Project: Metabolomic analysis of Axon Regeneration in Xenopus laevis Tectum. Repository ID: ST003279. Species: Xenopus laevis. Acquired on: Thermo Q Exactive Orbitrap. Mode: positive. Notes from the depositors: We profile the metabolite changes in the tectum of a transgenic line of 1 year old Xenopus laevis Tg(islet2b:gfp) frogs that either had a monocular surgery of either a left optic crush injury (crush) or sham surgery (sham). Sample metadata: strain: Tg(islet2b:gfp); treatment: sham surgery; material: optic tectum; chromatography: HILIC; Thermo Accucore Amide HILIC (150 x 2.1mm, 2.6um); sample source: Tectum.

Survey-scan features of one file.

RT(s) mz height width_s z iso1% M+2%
105 752.513 1.1e5 12 - - -
105 496.419 1.1e5 7 - - -
105 422.382 1.1e5 8 - - -
105 286.309 1.1e5 12 - - -
105 280.190 1.1e5 10 - - -
105 608.383 1.1e5 7 - - -
105 270.190 1.0e5 6 - - -
105 127.123 1.0e5 10 - - -
105 71.082 9.8e4 7 - - -
105 644.492 9.7e4 8 - - -
105 87.708 8.8e4 16 - - -
105 87.707 8.4e4 13 - - -
105 277.082 7.7e4 17 - - -
106 327.133 9.8e5 4 - - -
106 324.150 8.0e5 13 1 27 -
106 173.107 8.0e5 15 1 11 -
106 399.249 7.8e5 13 1 26 -
106 433.240 7.5e5 18 - - -
106 564.888 3.8e5 4 - - -
106 458.143 3.6e5 6 - - -
106 340.320 3.4e5 7 - - -
106 409.182 3.4e5 8 - - -
106 296.294 3.3e5 6 - - -
106 526.357 3.2e5 5 - - -
106 245.110 2.7e5 12 - - -
106 452.320 2.7e5 5 - - -
106 554.904 2.6e5 4 - - -
106 119.118 2.5e5 6 - - -
106 444.307 2.4e5 8 - - -
106 740.433 2.3e5 6 - - -
106 368.351 2.3e5 8 - - -
106 350.325 2.2e5 21 - - -
106 356.315 2.2e5 7 - - -
106 560.894 2.2e5 5 - - -
106 490.195 2.2e5 4 - - -
106 263.084 2.1e5 6 - - -
106 553.312 2.1e5 6 - - -
106 199.001 2.0e5 19 - - -
106 277.077 2.0e5 12 - - -
106 328.141 2.0e5 4 - - -
106 213.138 2.0e5 6 - - -
106 453.208 1.9e5 7 - - -
106 270.314 1.9e5 9 - - -
106 540.888 1.8e5 4 - - -
106 537.877 1.7e5 4 - - -
106 361.093 1.7e5 5 - - -
106 143.081 1.7e5 9 - - -
106 206.078 1.6e5 5 - - -
106 330.314 1.6e5 7 - - -
106 600.466 1.6e5 6 - - -
106 202.143 1.5e5 6 - - -
106 174.148 1.5e5 4 - - -
106 786.474 1.5e5 7 - - -
106 548.299 1.5e5 7 - - -
106 163.032 1.5e5 6 - - -
106 272.294 1.4e5 8 - - -
106 326.252 1.4e5 8 - - -
106 408.367 1.3e5 7 - - -
106 277.113 1.3e5 7 - - -
106 946.773 1.2e5 7 - - -
106 322.294 1.2e5 22 - - -
106 316.320 1.2e5 6 - - -
106 445.311 1.2e5 6 - - -
106 207.112 1.2e5 7 - - -
106 239.040 1.1e5 6 - - -
106 550.872 1.1e5 6 - - -
106 713.419 1.1e5 15 - - -
106 203.063 1.0e5 9 - - -
106 254.159 9.2e4 16 - - -
107 71.024 7.1e5 10 - - -
107 100.039 2.8e5 19 - - -
107 165.078 2.2e5 9 - - -
107 79.042 1.1e5 21 - - -
109 136.050 4.5e5 43 - - -
109 124.082 4.3e5 44 - - -
109 107.060 1.0e5 17 - - -
110 132.102 8.0e5 8 - - -
110 84.058 8.0e5 17 - - -
110 251.184 5.5e5 17 - - -
110 202.179 4.4e5 8 - - -
110 369.350 3.8e5 6 1 34 -
110 116.107 3.2e5 9 - - -
110 136.061 3.2e5 16 - - -
110 144.982 3.1e5 8 - - -
110 137.045 2.7e5 5 - - -
110 149.082 2.1e5 12 - - -
110 146.980 1.8e5 8 - - -
110 129.138 1.7e5 12 - - -
110 144.138 1.5e5 7 - - -
110 336.309 1.3e5 21 - - -
110 316.211 1.3e5 8 - - -
110 155.154 1.2e5 6 - - -
110 96.058 1.2e5 37 - - -
110 208.078 1.1e5 13 - - -
110 130.122 9.0e4 4 - - -
110 101.116 8.4e4 25 - - -
110 272.185 7.8e4 4 - - -
110 150.127 7.6e4 10 - - -
110 203.995 7.6e4 5 - - -
110 106.053 7.4e4 42 - - -
110 220.205 6.8e4 7 - - -
111 736.540 1.1e5 4 - - -
111 108.068 1.1e5 17 - - -
111 390.239 1.0e5 18 - - -
111 200.996 9.4e4 14 - - -
113 98.097 8.1e4 34 - - -
117 167.154 8.1e5 9 1 10 -
117 708.509 5.9e5 8 1 42 -
117 462.348 5.7e5 7 - - -
117 220.090 5.1e5 7 - - -
117 760.583 1.5e5 4 - - -
117 732.551 1.3e5 7 - - -
117 326.252 1.2e5 13 - - -
118 393.284 8.4e5 8 - - -
118 680.478 6.8e5 8 1 50 -
118 421.316 4.5e5 9 - - -
118 399.249 4.3e5 10 1 18 -
118 299.120 3.1e5 9 - - -
118 429.371 2.7e5 13 - - -
118 394.351 2.7e5 8 - - -
118 137.045 1.5e5 7 - - -
118 245.110 1.3e5 9 - - -
119 219.094 2.2e5 9 - - -
119 570.455 1.1e5 8 - - -
119 512.414 1.1e5 18 - - -
119 431.245 1.0e5 8 - - -
119 269.214 9.9e4 19 - - -
119 568.455 9.5e4 7 - - -
119 484.434 9.2e4 13 - - -
119 384.221 9.0e4 17 - - -
119 327.200 8.5e4 9 - - -
119 89.060 7.7e4 19 - - -
119 713.419 7.3e4 12 - - -
119 223.173 6.8e4 35 - - -
120 83.040 6.7e4 12 - - -
121 83.056 2.6e5 9 - - -
122 468.439 8.1e5 15 1 33 4
122 261.130 7.9e5 8 1 11 -
122 305.156 6.8e5 8 - - -
122 328.232 6.5e5 8 1 12 -
122 268.211 6.3e5 21 - - -
122 369.350 4.9e5 15 - - -
122 173.107 4.8e5 20 - - -
122 774.606 4.8e5 16 1 47 -
122 416.226 4.8e5 16 1 26 -
122 430.242 4.7e5 9 - - -
122 282.314 4.4e5 4 - - -
122 179.063 4.4e5 16 - - -
122 566.343 4.1e5 17 1 34 31
122 224.185 3.5e5 20 - - -
122 620.435 3.4e5 16 - - -
122 233.200 3.2e5 8 - - -
122 283.174 3.1e5 8 - - -
122 134.079 3.1e5 16 - - -
122 277.104 3.0e5 7 - - -
122 798.642 3.0e5 14 1 43 -
122 349.182 2.9e5 7 - - -
122 321.130 2.8e5 4 - - -
122 810.679 2.7e5 7 1 48 -
122 217.104 2.7e5 8 - - -
122 438.377 2.7e5 9 - - -
122 782.648 2.5e5 15 1 62 -
122 664.461 2.5e5 16 1 43 -
122 365.156 2.5e5 4 - - -
122 279.136 2.4e5 14 - - -
122 342.335 2.4e5 8 - - -
122 318.278 2.4e5 9 - - -
122 482.403 2.3e5 9 1 34 -
122 105.110 2.3e5 5 - - -
122 231.126 2.2e5 8 - - -
122 372.258 1.9e5 16 - - -
122 514.291 1.8e5 14 1 36 -
122 708.487 1.8e5 10 - - -
122 296.294 1.8e5 5 - - -
122 366.320 1.7e5 10 - - -
122 326.377 1.7e5 17 - - -
122 489.360 1.7e5 9 - - -
122 468.388 1.7e5 8 - - -
122 746.575 1.7e5 13 1 42 -
122 560.326 1.6e5 7 - - -
122 454.372 1.6e5 8 - - -
122 380.335 1.6e5 16 - - -
122 396.330 1.6e5 8 - - -
122 409.182 1.6e5 7 - - -
122 827.677 1.5e5 15 - - -
122 533.386 1.4e5 16 - - -
122 428.247 1.4e5 7 - - -
122 334.336 1.4e5 4 - - -
122 207.158 1.3e5 19 - - -
122 510.362 1.3e5 9 - - -
122 393.208 1.3e5 9 - - -
122 516.300 1.3e5 15 - - -
122 444.307 1.2e5 16 - - -
122 243.155 1.2e5 15 - - -
122 800.622 1.2e5 8 1 50 -
122 728.601 1.2e5 14 - - -
122 472.273 1.2e5 15 - - -
122 508.346 1.2e5 16 - - -
122 347.312 1.1e5 6 - - -
122 228.231 1.1e5 9 - - -
